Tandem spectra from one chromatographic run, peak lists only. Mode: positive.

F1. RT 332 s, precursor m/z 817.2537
59.064   3, 179.107   3, 184.074   8, 219.176   7, 730.541   100, 744.478   3, 752.525   2, 754.534   2, 800.532   4, 817.260   27

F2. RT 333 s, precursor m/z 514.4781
57.075   5, 88.112   100, 413.261   29

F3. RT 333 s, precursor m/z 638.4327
88.113   27, 223.053   1, 271.204   2, 279.114   3, 335.174   2, 453.121   3, 509.185   13, 565.245   10, 621.309   64, 638.433   100

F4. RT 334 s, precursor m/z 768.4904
86.101   3, 125.003   3, 184.073   44, 310.310   9, 627.529   2, 709.389   4, 709.423   29, 750.548   3, 768.490   100

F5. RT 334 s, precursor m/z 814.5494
184.072   20, 219.172   3, 339.288   4, 367.204   2, 625.518   19, 631.448   3, 631.475   2, 631.495   3, 727.573   15, 731.547   2
744.461   2, 755.429   3, 755.444   2, 755.465   8, 755.506   5, 756.558   77, 796.602   13, 796.631   7, 802.532   4, 802.561   2
814.537   100

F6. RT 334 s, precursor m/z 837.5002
165.089   3, 184.073   6, 429.383   2, 547.464   1, 551.331   1, 569.457   3, 652.533   1, 693.422   3, 693.462   4, 750.500   3
750.568   1, 752.521   55, 777.470   2, 778.501   3, 779.502   2, 779.534   5, 779.554   1, 793.516   3, 793.549   3, 819.603   14
837.498   100

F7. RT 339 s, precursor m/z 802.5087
203.144   5, 204.146   2, 219.175   100, 220.178   67, 619.472   3, 729.466   6, 743.466   3, 785.527   36

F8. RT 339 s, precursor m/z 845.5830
59.064   3, 184.073   7, 185.077   1, 756.553   3, 757.556   13, 758.558   53, 845.584   100

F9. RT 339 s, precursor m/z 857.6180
74.099   2, 184.073   21, 603.269   3, 756.553   100, 757.557   20, 799.561   3, 813.491   4

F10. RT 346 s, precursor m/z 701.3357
184.074   100, 666.510   17

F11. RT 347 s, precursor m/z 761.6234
184.074   26, 703.574   100, 761.624   13

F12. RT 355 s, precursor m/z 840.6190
184.074   14, 782.569   100, 840.611   33

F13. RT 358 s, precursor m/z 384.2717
86.101   2, 88.114   2, 118.923   7, 136.931   1, 162.947   26, 163.114   6, 184.062   1, 184.076   1, 222.017   13, 262.249   16
264.270   3, 299.161   3, 367.271   1, 369.278   8, 375.269   26, 384.272   100

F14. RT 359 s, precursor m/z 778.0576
146.980   7, 184.074   51, 185.080   5, 476.294   6, 479.330   6, 549.497   7, 568.506   6, 595.483   17, 602.525   5, 621.466   7
621.492   8, 668.490   10, 692.482   6, 692.511   13, 719.427   14, 719.462   28, 725.557   10, 726.579   17, 727.567   65, 727.612   5
732.535   22, 732.559   51, 732.582   11, 733.558   17, 743.451   5, 751.571   100, 769.467   11, 769.494   12

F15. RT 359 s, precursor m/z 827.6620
184.074   24, 219.175   8, 245.195   4, 391.289   2, 420.320   1, 436.345   2, 437.349   2, 470.230   1, 472.247   1, 478.321   1
478.349   1, 550.324   1, 599.508   5, 644.530   4, 644.553   3, 740.542   6, 768.530   8, 768.567   2, 769.571   4, 782.532   1
783.551   2, 806.563   3, 809.562   1, 809.595   6, 809.618   2, 810.532   3, 826.040   2, 827.654   100

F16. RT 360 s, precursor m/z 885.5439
184.077   5, 262.053   14, 283.013   3, 783.561   9, 825.551   2, 885.553   100

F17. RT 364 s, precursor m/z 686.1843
207.034   9, 223.065   17, 266.999   9, 281.052   34, 297.083   11, 341.018   6, 355.071   80, 371.103   45, 373.083   4, 429.089   21
447.107   2, 669.172   2, 686.181   100

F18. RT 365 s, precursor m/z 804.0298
146.982   2, 184.074   92, 185.078   11, 599.500   3, 621.484   22, 745.478   30, 758.573   3, 782.569   85, 783.573   100, 784.578   47
785.592   2

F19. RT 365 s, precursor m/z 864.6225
184.073   12, 540.534   3, 806.569   100, 864.625   21

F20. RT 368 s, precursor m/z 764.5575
184.073   12, 579.534   1, 623.501   52, 764.553   100

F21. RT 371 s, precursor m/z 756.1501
86.102   5, 125.002   2, 184.072   100, 185.078   11, 496.360   3

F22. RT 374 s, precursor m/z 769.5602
184.073   34, 185.077   3, 502.329   2, 575.507   4, 597.485   13, 600.504   3, 721.476   16, 758.569   100, 759.569   12, 760.581   4
761.574   3

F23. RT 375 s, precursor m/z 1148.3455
184.076   6, 693.570   2, 746.563   10, 747.584   4, 754.571   3, 758.569   83, 759.572   14, 780.557   100, 780.657   3, 781.548   9
784.576   14, 785.594   3, 806.570   10, 1148.348   8

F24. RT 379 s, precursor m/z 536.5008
236.235   2, 250.251   6, 262.252   82, 280.262   15, 488.485   6, 500.475   9, 500.493   4, 518.489   100, 536.499   26

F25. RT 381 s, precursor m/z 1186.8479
184.073   13, 579.525   5, 623.512   5, 746.567   9, 747.491   7, 747.566   5, 758.570   12, 780.555   12, 781.552   7, 781.574   9
782.584   15, 783.582   4, 784.587   97, 785.586   26, 785.623   5, 804.500   4, 804.552   13, 805.547   6, 806.566   100, 807.572   25
808.585   25, 809.584   9, 809.609   5, 830.562   15, 830.603   4, 831.548   6, 831.587   6, 1186.851   66

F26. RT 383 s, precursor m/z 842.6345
184.074   12, 784.586   100, 842.632   21

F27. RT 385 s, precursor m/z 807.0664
125.001   4, 146.983   8, 184.073   100, 185.080   5, 465.243   4, 601.516   19, 602.525   5, 602.549   4, 623.503   94, 624.498   41
747.491   92, 748.498   69, 784.584   49, 785.589   29, 786.594   31, 787.547   3, 787.603   11, 804.975   3, 805.028   4, 807.054   24

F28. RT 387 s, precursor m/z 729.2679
184.073   100, 605.502   11

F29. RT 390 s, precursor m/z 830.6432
184.073   16, 647.503   5, 742.573   2, 743.573   15, 771.491   7, 772.584   100, 830.638   30

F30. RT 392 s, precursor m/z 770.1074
125.001   4, 184.074   100, 185.077   19, 186.078   3

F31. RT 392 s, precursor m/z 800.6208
184.074   17, 185.077   2, 186.079   1, 649.517   1, 742.572   35, 768.590   3, 772.573   1, 773.495   1, 773.583   1, 790.579   2
800.609   100

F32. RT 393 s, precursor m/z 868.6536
184.074   13, 768.591   6, 785.587   2, 810.601   100, 868.650   24

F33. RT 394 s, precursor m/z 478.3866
88.113   100, 337.277   24, 401.233   16, 461.296   4, 478.383   76

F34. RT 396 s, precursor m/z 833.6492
124.999   1, 184.073   32, 605.541   1, 609.510   1, 628.518   1, 628.543   1, 649.512   3, 650.522   14, 746.618   1, 760.578   28
773.508   2, 774.502   10, 774.528   5, 815.637   2, 833.644   100

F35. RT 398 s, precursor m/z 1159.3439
184.071   3, 478.327   1, 504.345   2, 760.581   19, 761.591   19, 762.593   14, 763.594   5, 764.589   2, 779.541   3, 779.564   1
782.562   1, 794.595   1, 796.613   1, 798.539   1, 798.571   1, 834.608   3, 1155.633   2, 1159.345   100

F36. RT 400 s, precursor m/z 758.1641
125.000   2, 184.074   100, 185.077   6

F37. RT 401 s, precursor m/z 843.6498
184.073   22, 756.584   3, 760.584   35, 784.534   6, 785.591   5, 834.599   100, 835.604   97, 836.614   7

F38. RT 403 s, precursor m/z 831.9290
184.073   65, 185.073   2, 466.350   3, 648.581   5, 649.522   21, 652.592   2, 744.572   5, 744.607   14, 748.590   13, 772.569   4
773.497   15, 773.529   9, 773.609   6, 773.620   3, 786.602   27, 786.623   3, 810.604   100, 811.600   58, 812.589   4, 812.618   4

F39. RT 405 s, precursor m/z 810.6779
86.098   5, 125.000   12, 166.062   2, 184.072   100, 184.857   5, 184.961   5, 185.066   4, 185.167   4, 506.359   2, 524.370   7
526.328   3, 808.013   18

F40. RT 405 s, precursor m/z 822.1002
124.999   3, 184.073   88, 185.075   12, 186.076   3, 506.362   3, 526.322   2, 603.532   3, 649.516   19, 650.521   10, 651.546   2
773.501   16, 774.511   17, 810.597   100, 811.604   92, 812.585   3, 813.603   4

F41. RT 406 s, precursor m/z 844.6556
184.074   14, 786.600   100

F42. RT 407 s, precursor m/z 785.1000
125.000   5, 184.074   100, 185.075   11, 186.076   3, 761.596   2, 766.643   2, 782.549   3, 783.557   4

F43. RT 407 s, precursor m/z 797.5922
184.074   42, 185.078   5, 603.533   3, 625.519   13, 749.511   16, 786.602   100, 787.607   12, 788.611   4, 789.615   5

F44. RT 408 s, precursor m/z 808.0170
184.074   41, 185.077   4, 625.524   11, 749.512   13, 786.601   79, 787.606   100, 788.609   40

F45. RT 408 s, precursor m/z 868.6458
184.074   12, 810.601   100, 850.666   3, 868.642   19

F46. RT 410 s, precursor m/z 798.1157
125.000   3, 184.073   72, 185.076   8, 502.330   3, 503.336   2, 603.534   4, 625.520   15, 626.522   10, 749.509   12, 750.511   12
786.599   100, 787.602   93, 788.605   5

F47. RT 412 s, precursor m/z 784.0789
124.999   2, 184.074   100, 185.076   9, 758.565   3, 759.653   2, 780.608   3, 781.586   4

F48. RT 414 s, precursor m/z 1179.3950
184.074   20, 429.371   4, 744.589   6, 760.598   10, 762.609   6, 766.556   23, 766.584   4, 768.558   8, 774.587   19, 774.629   7
775.571   4, 775.606   9, 782.624   6, 784.630   5, 786.597   100, 787.590   6, 788.642   6, 794.611   3, 794.634   3, 796.577   25
796.604   5, 797.579   13, 808.576   44, 809.580   15, 810.610   5, 836.618   5

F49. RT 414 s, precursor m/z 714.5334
245.225   1, 293.289   1, 298.312   1, 325.274   5, 337.275   39, 339.290   3, 351.291   4, 369.357   2, 376.249   1, 378.277   18
427.311   1, 441.321   3, 452.290   2, 460.271   4, 551.506   2, 573.527   14, 599.518   2, 714.542   100

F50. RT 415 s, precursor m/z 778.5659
184.074   20, 185.076   4, 186.077   3, 603.534   7, 637.555   83, 720.588   100, 747.604   2

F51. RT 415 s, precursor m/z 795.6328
184.074   100, 185.076   14, 653.548   6, 654.553   95, 786.595   3

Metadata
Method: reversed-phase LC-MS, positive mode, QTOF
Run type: pooled QC
Project: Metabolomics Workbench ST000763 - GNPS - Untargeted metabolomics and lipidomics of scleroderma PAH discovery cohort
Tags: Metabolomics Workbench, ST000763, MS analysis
